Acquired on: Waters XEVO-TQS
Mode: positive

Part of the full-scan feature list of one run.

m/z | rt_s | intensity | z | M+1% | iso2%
260.769 | 1155 | 2.7e6 | - | - | -
564.665 | 1156 | 9.4e6 | - | - | -
564.537 | 1156 | 6.9e6 | - | - | -
565.113 | 1156 | 6.2e6 | - | - | -
564.153 | 1156 | 4.9e6 | - | - | -
125.078 | 1156 | 4.8e6 | - | - | -
166.809 | 1156 | 4.6e6 | - | - | -
110.677 | 1156 | 3.8e6 | - | - | -
110.613 | 1156 | 3.7e6 | - | - | -
166.617 | 1156 | 3.6e6 | - | - | -
565.369 | 1156 | 3.6e6 | - | - | -
166.553 | 1156 | 2.5e6 | - | - | -
565.305 | 1157 | 5.5e6 | - | - | -
564.281 | 1157 | 5.4e6 | - | - | -
341.095 | 1157 | 5.3e6 | - | - | -
340.775 | 1157 | 4.9e6 | - | - | -
341.031 | 1157 | 4.9e6 | - | - | -
341.223 | 1157 | 4.8e6 | - | - | -
341.287 | 1157 | 4.7e6 | - | - | -
565.241 | 1157 | 4.2e6 | - | - | -
166.745 | 1157 | 3.9e6 | - | - | -
340.839 | 1157 | 3.8e6 | - | - | -
147.224 | 1157 | 3.2e6 | - | - | -
406.829 | 1157 | 2.9e6 | - | - | -
564.857 | 1158 | 7.7e6 | - | - | -
340.647 | 1158 | 4.4e6 | - | - | -
260.897 | 1158 | 3.3e6 | - | - | -
399.724 | 1158 | 3.2e6 | - | - | -
164.761 | 1159 | 6.5e6 | - | - | -
56.016 | 1159 | 4.5e6 | - | - | -
55.824 | 1159 | 4.4e6 | - | - | -
495.924 | 1159 | 3.7e6 | - | - | -
554.936 | 1159 | 3.1e6 | - | - | -
164.889 | 1160 | 7.1e6 | - | - | -
176.858 | 1160 | 4.9e6 | - | - | -
164.377 | 1160 | 4.1e6 | - | - | -
540.535 | 1160 | 3.5e6 | - | - | -
148.888 | 1160 | 3.1e6 | - | - | -
540.471 | 1160 | 2.8e6 | - | - | -
563.833 | 1160 | 2.5e6 | - | - | -
164.633 | 1161 | 6.8e6 | - | - | -
164.569 | 1161 | 6.2e6 | - | - | -
164.505 | 1161 | 6.0e6 | - | - | -
119.190 | 1161 | 5.0e6 | - | - | -
165.081 | 1161 | 4.8e6 | - | - | -
540.663 | 1161 | 3.8e6 | - | - | -
164.313 | 1161 | 3.5e6 | - | - | -
167.193 | 1161 | 3.5e6 | - | - | -
110.741 | 1161 | 3.2e6 | - | - | -
134.935 | 1161 | 3.0e6 | - | - | -
125.334 | 1161 | 3.0e6 | - | - | -
134.999 | 1161 | 3.0e6 | - | - | -
94.868 | 1161 | 2.8e6 | - | - | -
487.987 | 1161 | 2.7e6 | - | - | -
164.825 | 1162 | 7.5e6 | - | - | -
528.118 | 1162 | 3.8e6 | - | - | -
261.217 | 1162 | 2.6e6 | - | - | -
103.252 | 1162 | 2.4e6 | - | - | -
427.438 | 1162 | 2.1e6 | - | - | -
164.697 | 1163 | 5.6e6 | - | - | -
165.145 | 1163 | 4.6e6 | - | - | -
324.134 | 1163 | 3.8e6 | - | - | -
554.744 | 1163 | 3.5e6 | - | - | -
324.518 | 1163 | 3.1e6 | - | - | -
323.750 | 1163 | 3.0e6 | - | - | -
144.984 | 1163 | 2.8e6 | - | - | -
553.080 | 1163 | 2.7e6 | - | - | -
103.124 | 1163 | 2.5e6 | - | - | -
165.017 | 1164 | 6.3e6 | - | - | -
164.953 | 1164 | 5.9e6 | - | - | -
165.209 | 1164 | 3.4e6 | - | - | -
144.600 | 1164 | 3.3e6 | - | - | -
95.124 | 1164 | 2.9e6 | - | - | -
134.807 | 1164 | 2.6e6 | - | - | -
152.088 | 1164 | 2.5e6 | - | - | -
142.999 | 1164 | 2.4e6 | - | - | -
164.441 | 1165 | 5.0e6 | - | - | -
144.664 | 1165 | 2.7e6 | - | - | -
148.568 | 1165 | 2.3e6 | - | - | -
148.632 | 1165 | 2.0e6 | - | - | -
140.055 | 1165 | 2.0e6 | - | - | -
554.872 | 1166 | 2.9e6 | - | - | -
132.567 | 1166 | 2.7e6 | - | - | -
144.856 | 1166 | 2.5e6 | - | - | -
219.038 | 1166 | 2.2e6 | - | - | -
111.317 | 1167 | 2.5e6 | - | - | -
710.021 | 1167 | 2.4e6 | - | - | -
94.804 | 1167 | 2.1e6 | - | - | -
144.792 | 1168 | 3.4e6 | - | - | -
575.738 | 1168 | 2.4e6 | - | - | -
94.996 | 1169 | 2.4e6 | - | - | -
94.676 | 1169 | 2.2e6 | - | - | -
167.321 | 1169 | 2.0e6 | - | - | -
138.839 | 1170 | 2.8e6 | - | - | -
540.087 | 1170 | 2.4e6 | - | - | -
152.216 | 1170 | 2.1e6 | - | - | -
578.042 | 1170 | 2.1e6 | - | - | -
89.235 | 1170 | 2.0e6 | - | - | -
279.522 | 1171 | 2.5e6 | - | - | -
89.107 | 1171 | 2.3e6 | - | - | -
